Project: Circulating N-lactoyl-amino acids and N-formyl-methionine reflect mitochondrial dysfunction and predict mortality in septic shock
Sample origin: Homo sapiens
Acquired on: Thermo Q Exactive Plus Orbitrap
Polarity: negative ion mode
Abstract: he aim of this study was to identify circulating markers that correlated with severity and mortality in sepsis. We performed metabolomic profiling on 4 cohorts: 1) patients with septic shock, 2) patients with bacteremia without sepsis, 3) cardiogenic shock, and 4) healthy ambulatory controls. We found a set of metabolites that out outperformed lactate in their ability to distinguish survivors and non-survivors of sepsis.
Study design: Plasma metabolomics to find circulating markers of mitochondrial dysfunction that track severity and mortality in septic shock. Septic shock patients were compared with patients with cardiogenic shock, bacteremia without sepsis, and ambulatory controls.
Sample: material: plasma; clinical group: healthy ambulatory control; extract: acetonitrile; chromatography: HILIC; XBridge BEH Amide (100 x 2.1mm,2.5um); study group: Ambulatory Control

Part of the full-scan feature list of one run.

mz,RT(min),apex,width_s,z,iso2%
297.028,4.66,3.0e4,8,-,-
97.041,4.68,3.4e5,17,-,-
182.022,4.68,2.9e5,13,-,-
286.017,4.68,1.2e5,8,-,-
213.113,4.68,8.7e4,7,-,-
321.994,4.68,7.2e4,7,-,-
346.038,4.68,6.6e4,10,-,-
368.020,4.68,3.8e4,6,-,-
88.988,4.68,3.4e4,13,-,-
182.114,4.70,2.0e5,6,-,-
266.014,4.70,1.5e5,7,-,-
469.056,4.70,1.2e5,12,-,-
182.020,4.70,1.1e5,15,-,-
209.057,4.70,7.7e4,5,-,-
261.973,4.70,5.7e4,7,-,-
504.132,4.72,2.2e5,6,1,-
189.077,4.72,5.9e4,6,-,-
182.003,4.72,5.0e4,9,-,-
142.087,4.72,4.5e4,7,-,-
201.113,4.72,3.4e4,7,-,-
242.985,4.72,2.8e4,13,-,-
75.009,4.74,5.0e5,7,-,-
624.339,4.74,1.9e5,6,1,-
226.058,4.74,1.1e5,11,-,-
283.078,4.74,5.8e4,8,-,-
403.122,4.74,4.8e4,7,-,-
181.995,4.74,4.6e4,8,-,-
222.135,4.76,6.9e5,8,1,-
365.071,4.76,4.7e5,8,1,-
134.895,4.76,3.8e5,8,-,-
673.193,4.76,3.5e5,6,1,-
214.102,4.76,3.1e5,6,-,-
322.065,4.76,2.6e5,7,-,-
166.003,4.76,1.5e5,8,-,-
305.039,4.76,9.4e4,7,-,-
77.016,4.76,6.9e4,7,-,-
106.044,4.76,6.8e4,5,-,-
409.035,4.76,6.3e4,8,-,-
107.050,4.76,6.2e4,5,-,-
181.064,4.76,5.7e4,6,-,-
401.062,4.76,5.4e4,5,-,-
467.091,4.76,3.9e4,7,-,-
244.006,4.76,3.8e4,12,-,-
211.083,4.76,2.7e4,5,-,-
385.088,4.78,4.0e5,7,1,-
262.070,4.78,3.1e5,8,1,-
111.031,4.78,3.1e5,13,-,-
122.000,4.78,2.6e5,9,-,-
112.015,4.78,2.4e5,15,-,-
797.096,4.78,1.7e5,7,1,-
608.049,4.78,1.6e5,8,1,-
140.023,4.78,1.5e5,12,-,-
343.188,4.78,1.2e5,5,-,-
339.056,4.78,1.1e5,12,-,-
163.040,4.78,1.0e5,7,-,-
202.049,4.78,1.0e5,8,-,-
383.123,4.78,8.0e4,6,-,-
466.205,4.78,7.2e4,5,-,-
526.130,4.78,6.5e4,6,-,-
110.036,4.78,4.4e4,50,-,-
141.092,4.78,3.9e4,7,-,-
208.062,4.78,3.8e4,6,-,-
307.085,4.78,3.7e4,12,-,-
281.957,4.78,3.6e4,7,-,-
185.082,4.78,3.2e4,22,-,-
338.060,4.78,3.0e4,14,-,-
205.119,4.78,2.7e4,6,-,-
233.155,4.78,2.6e4,19,-,-
85.005,4.80,5.9e5,12,-,-
445.012,4.80,3.4e5,9,-,-
403.027,4.80,2.1e5,11,-,-
238.025,4.80,1.9e5,8,-,-
297.949,4.80,1.0e5,6,-,-
590.109,4.80,1.0e5,6,-,-
258.075,4.80,8.6e4,6,-,-
148.041,4.80,7.9e4,24,-,-
319.143,4.80,6.7e4,5,-,-
460.986,4.80,6.6e4,8,-,-
118.918,4.80,6.4e4,19,-,-
277.074,4.80,6.3e4,9,-,-
299.946,4.80,6.3e4,6,-,-
502.971,4.80,5.9e4,7,-,-
119.050,4.80,5.8e4,6,-,-
650.033,4.80,5.6e4,6,-,-
255.965,4.80,4.5e4,9,-,-
813.070,4.80,4.3e4,6,-,-
284.052,4.80,3.9e4,5,-,-
344.073,4.80,3.8e4,7,-,-
504.968,4.80,3.7e4,8,-,-
472.031,4.80,3.7e4,8,-,-
541.265,4.80,3.6e4,5,-,-
205.052,4.80,3.4e4,8,-,-
157.051,4.80,3.2e4,47,-,-
150.056,4.80,3.2e4,19,-,-
123.902,4.80,2.6e4,28,-,-
264.035,4.82,3.2e5,13,-,-
182.112,4.82,3.0e5,11,-,-
267.010,4.82,1.7e5,9,-,-
116.066,4.82,1.6e5,8,-,-
360.130,4.82,1.5e5,6,-,-
447.009,4.82,1.0e5,11,-,-
217.083,4.82,7.7e4,6,-,-
220.971,4.82,5.7e4,13,-,-
136.040,4.82,4.5e4,53,-,-
443.047,4.82,4.3e4,6,-,-
166.013,4.82,3.3e4,9,-,-
373.043,4.82,3.2e4,9,-,-
141.073,4.82,3.2e4,20,-,-
127.076,4.82,2.9e4,14,-,-
146.082,4.84,5.9e5,4,1,-
339.092,4.84,2.6e5,8,-,-
333.057,4.84,1.5e5,6,-,-
194.906,4.84,1.2e5,15,-,-
92.026,4.84,8.6e4,18,-,-
171.066,4.84,7.1e4,8,-,-
299.968,4.84,3.9e4,13,-,-
134.028,4.86,6.4e5,6,-,-
198.075,4.86,5.1e5,7,1,-
192.030,4.86,4.0e5,7,-,-
476.025,4.86,3.9e5,6,-,-
156.053,4.86,2.8e5,14,-,-
74.025,4.86,2.6e5,12,-,-
296.135,4.86,2.2e5,6,-,-
183.963,4.86,2.1e5,11,-,-
386.988,4.86,1.9e5,4,-,-
283.030,4.86,1.4e5,13,-,-
194.026,4.86,1.3e5,7,-,-
623.022,4.86,1.2e5,5,-,-
185.994,4.86,1.1e5,6,-,-
145.014,4.86,9.7e4,15,-,-
201.026,4.86,9.2e4,7,-,-
212.954,4.86,7.1e4,5,-,-
200.969,4.86,5.3e4,5,-,-
351.074,4.86,4.7e4,12,-,-
361.007,4.86,4.6e4,9,-,-
343.995,4.86,3.9e4,17,-,-
126.056,4.86,3.9e4,7,-,-
79.957,4.88,6.4e5,4,-,-
144.067,4.88,2.7e5,7,-,-
135.895,4.88,1.7e5,8,-,-
218.104,4.88,1.2e5,6,-,-
156.064,4.88,1.1e5,8,-,-
189.040,4.88,8.4e4,8,-,-
345.097,4.88,6.2e4,5,-,-
330.959,4.88,4.5e4,7,-,-
122.033,4.88,3.9e4,30,-,-
351.011,4.88,3.0e4,7,-,-
169.087,4.88,2.8e4,18,-,-
136.892,4.90,5.4e5,7,-,-
521.033,4.90,4.9e5,6,-,-
418.001,4.90,4.5e5,7,-,-
307.047,4.90,4.2e5,6,1,-
543.015,4.90,3.7e5,6,-,-
499.052,4.90,3.6e5,6,-,-
125.007,4.90,3.2e5,14,-,-
227.961,4.90,2.7e5,8,-,-
564.997,4.90,2.5e5,6,-,-
174.077,4.90,1.5e5,7,-,-
129.032,4.90,1.3e5,7,-,-
164.012,4.90,1.3e5,5,-,-
396.019,4.90,1.3e5,5,-,-
257.078,4.90,1.1e5,6,-,-
119.976,4.90,9.5e4,6,-,-
690.012,4.90,8.4e4,5,-,-
132.900,4.90,8.3e4,9,-,-
210.039,4.90,8.3e4,12,-,-
150.017,4.90,8.2e4,9,-,-
523.029,4.90,7.6e4,5,-,-
316.045,4.90,7.4e4,8,-,-
419.996,4.90,7.3e4,6,-,-
137.892,4.90,6.6e4,11,-,-
200.986,4.90,6.0e4,17,-,-
282.034,4.90,5.3e4,14,-,-
132.868,4.90,5.2e4,12,-,-
138.020,4.90,4.8e4,31,-,-
334.095,4.90,4.1e4,5,-,-
408.045,4.90,4.0e4,5,-,-
379.069,4.90,3.8e4,11,-,-
123.020,4.90,3.4e4,45,-,-
197.940,4.90,3.0e4,7,-,-
298.160,4.92,2.9e5,13,-,-
286.978,4.92,2.7e5,8,-,-
275.032,4.92,2.5e5,8,-,-
417.155,4.92,1.6e5,5,-,-
125.004,4.92,1.5e5,19,-,-
668.030,4.92,1.1e5,5,-,-
278.981,4.92,6.7e4,14,-,-
433.975,4.92,6.5e4,6,-,-
229.083,4.92,5.3e4,5,-,-
711.993,4.92,5.0e4,5,-,-
310.997,4.92,4.8e4,5,-,-
337.095,4.92,4.7e4,6,-,-
106.981,4.92,4.4e4,9,-,-
297.973,4.92,4.2e4,5,-,-
566.993,4.92,3.7e4,5,-,-
326.041,4.92,3.6e4,5,-,-
255.088,4.94,6.6e5,12,1,-
292.140,4.94,4.0e5,12,1,-
164.000,4.94,2.1e5,7,-,-
175.018,4.94,1.2e5,7,-,-
